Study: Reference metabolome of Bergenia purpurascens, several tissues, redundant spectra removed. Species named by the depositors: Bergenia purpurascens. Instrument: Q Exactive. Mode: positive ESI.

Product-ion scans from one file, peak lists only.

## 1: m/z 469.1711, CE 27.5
89.0393 (9), 117.0339 (24), 145.0286 (56), 149.0598 (8), 177.0549 (100)

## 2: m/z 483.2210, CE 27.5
67.0552 (1), 69.0707 (1), 79.0551 (1), 81.0706 (1), 93.0707 (1), 95.0860 (1), 107.0856 (1), 303.2326 (1), 321.1680 (2), 483.2202 (100)

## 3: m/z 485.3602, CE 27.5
137.9644 (1), 162.0522 (1), 183.0511 (1), 409.2970 (1), 485.3601 (100)

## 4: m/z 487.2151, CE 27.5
325.1623 (2), 487.2146 (100)

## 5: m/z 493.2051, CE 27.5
67.0554 (1), 73.0645 (1), 85.0286 (1), 93.0707 (1), 151.0758 (1), 383.1688 (1), 405.1515 (1), 493.2050 (100)

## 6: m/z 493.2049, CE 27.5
54.9123 (1), 67.0549 (1), 71.0498 (1), 79.0550 (1), 81.0708 (1), 85.0293 (1), 93.0708 (1), 102.1173 (1), 107.0860 (1), 137.0603 (1), 151.0756 (1), 165.0910 (1), 186.9503 (1), 239.1255 (1), 269.0933 (1), 284.7989 (1), 365.2630 (1), 383.1666 (1), 493.2045 (100)

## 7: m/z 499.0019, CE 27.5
268.9825 (100)

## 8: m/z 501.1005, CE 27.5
61.0293 (2), 69.0343 (8), 81.0343 (4), 85.0292 (6), 97.0290 (2), 98.9755 (4), 127.0392 (4), 231.0298 (2), 232.0325 (7), 246.9414 (3), 256.0694 (2), 259.0236 (6), 260.0270 (9), 262.1873 (2), 268.9832 (3), 270.9810 (2), 277.0343 (29), 278.0096 (4), 278.0379 (46), 304.0168 (5), 327.3539 (2), 355.3306 (2), 452.2299 (2), 501.1046 (100)

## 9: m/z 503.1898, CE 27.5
63.0342 (1), 69.0342 (1), 69.0707 (1), 71.0496 (1), 85.0290 (1), 109.0651 (1), 109.1014 (1), 133.1013 (2), 137.0602 (1), 147.1173 (1), 153.0188 (1), 176.9114 (1), 191.1435 (2), 209.1532 (1), 255.9818 (1), 267.0898 (1), 285.0996 (1), 287.3082 (1), 503.1888 (100)

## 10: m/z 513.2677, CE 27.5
69.0347 (1), 81.0706 (1), 85.0295 (1), 95.0861 (1), 97.1024 (1), 119.0862 (1), 152.0712 (1), 333.2059 (2), 351.2144 (2), 354.9434 (1), 495.2515 (1), 513.2685 (100)

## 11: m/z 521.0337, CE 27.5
57.0158 (10), 96.9041 (13), 98.9759 (21), 305.1974 (12), 351.1741 (10), 376.9834 (15), 394.9927 (30), 418.9929 (29), 521.0328 (100)

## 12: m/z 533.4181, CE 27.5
65.0209 (1), 79.0550 (1), 81.0706 (2), 95.0864 (1), 99.8901 (1), 103.0057 (1), 188.1503 (1), 261.1826 (17), 295.2246 (10), 389.1773 (2), 402.1848 (1), 403.1911 (1), 417.1662 (1), 417.2130 (1), 419.2233 (5), 431.1856 (3), 445.2025 (2), 446.2107 (4), 447.2175 (5), 459.2187 (2), 533.4180 (100)

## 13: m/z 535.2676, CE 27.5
66.9708 (1), 167.0559 (3), 182.8121 (1), 184.8840 (2), 215.2642 (1), 241.1629 (1), 242.2589 (2), 266.9983 (1), 299.0620 (5), 398.9196 (2), 535.2690 (100)

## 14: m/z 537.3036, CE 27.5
203.0530 (1), 537.3031 (100)

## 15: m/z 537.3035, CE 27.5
167.0563 (1), 185.0426 (1), 299.0619 (1), 300.0627 (1), 537.3030 (100)

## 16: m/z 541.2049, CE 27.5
55.0551 (1), 81.0706 (1), 83.0863 (1), 93.0702 (1), 95.0858 (1), 100.1127 (1), 119.0860 (1), 182.1542 (1), 211.1703 (1), 541.2051 (100)

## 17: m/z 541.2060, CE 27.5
335.0958 (1), 345.0965 (1), 409.1830 (1), 541.2068 (100)

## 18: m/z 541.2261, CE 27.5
85.0291 (1), 131.0861 (1), 174.0679 (1), 175.0721 (1), 189.0914 (2), 190.0940 (2), 219.1019 (6), 220.1050 (6), 335.0942 (3), 409.1312 (1), 409.1823 (3), 541.2256 (100)

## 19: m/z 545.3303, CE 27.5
79.0551 (1), 81.0705 (1), 93.0702 (1), 95.0859 (1), 105.0702 (1), 107.0864 (1), 108.9589 (1), 109.1017 (1), 121.1014 (1), 135.1167 (1), 147.0447 (1), 203.0337 (1), 348.1873 (1), 349.1942 (1), 383.2758 (1), 545.3297 (100)

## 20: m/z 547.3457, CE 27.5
67.0550 (1), 74.9386 (1), 81.0706 (1), 85.0292 (1), 93.0706 (1), 97.0291 (1), 109.1017 (1), 119.0857 (1), 123.1181 (1), 129.0547 (1), 160.9170 (1), 373.0031 (1), 547.3452 (100)

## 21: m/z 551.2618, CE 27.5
142.9884 (1), 146.1036 (1), 171.8350 (1), 215.1153 (1), 245.9748 (1), 252.2175 (1), 316.3872 (1), 450.6568 (1), 551.2625 (100)

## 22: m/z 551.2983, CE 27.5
81.0703 (3), 104.0217 (2), 386.0991 (2), 449.3673 (3), 450.2356 (4), 479.2405 (5), 528.6517 (3), 536.5288 (2), 551.2974 (100)

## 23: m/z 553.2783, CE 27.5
67.0551 (4), 98.9756 (3), 109.1020 (3), 133.1296 (2), 239.8748 (2), 268.1640 (2), 435.1466 (3), 463.2635 (4), 483.0193 (3), 553.2758 (100)

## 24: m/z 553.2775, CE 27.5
60.9102 (1), 67.0548 (2), 110.8557 (1), 200.9850 (2), 293.0524 (3), 317.1790 (4), 463.2694 (2), 553.2749 (100)

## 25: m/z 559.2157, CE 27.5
529.2048 (32), 559.2154 (100)

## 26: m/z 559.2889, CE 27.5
67.0551 (1), 105.0702 (1), 113.0604 (1), 129.0542 (1), 144.0787 (1), 176.2019 (1), 179.1389 (1), 349.2042 (1), 367.2120 (1), 369.1958 (1), 379.2160 (1), 442.2775 (1), 559.2873 (100)

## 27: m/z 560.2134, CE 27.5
121.0288 (100), 271.0967 (27), 433.1497 (4)

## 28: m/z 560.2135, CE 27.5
121.0288 (100), 271.0970 (30), 398.2599 (4), 433.1494 (8)

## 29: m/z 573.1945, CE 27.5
137.0600 (1), 138.0630 (1), 310.1157 (1), 328.1272 (1), 346.1381 (1), 573.1942 (100)

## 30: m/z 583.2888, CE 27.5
81.0706 (1), 85.0290 (1), 105.0706 (1), 109.1022 (1), 144.1674 (1), 283.1508 (1), 535.1435 (1), 583.2889 (100)
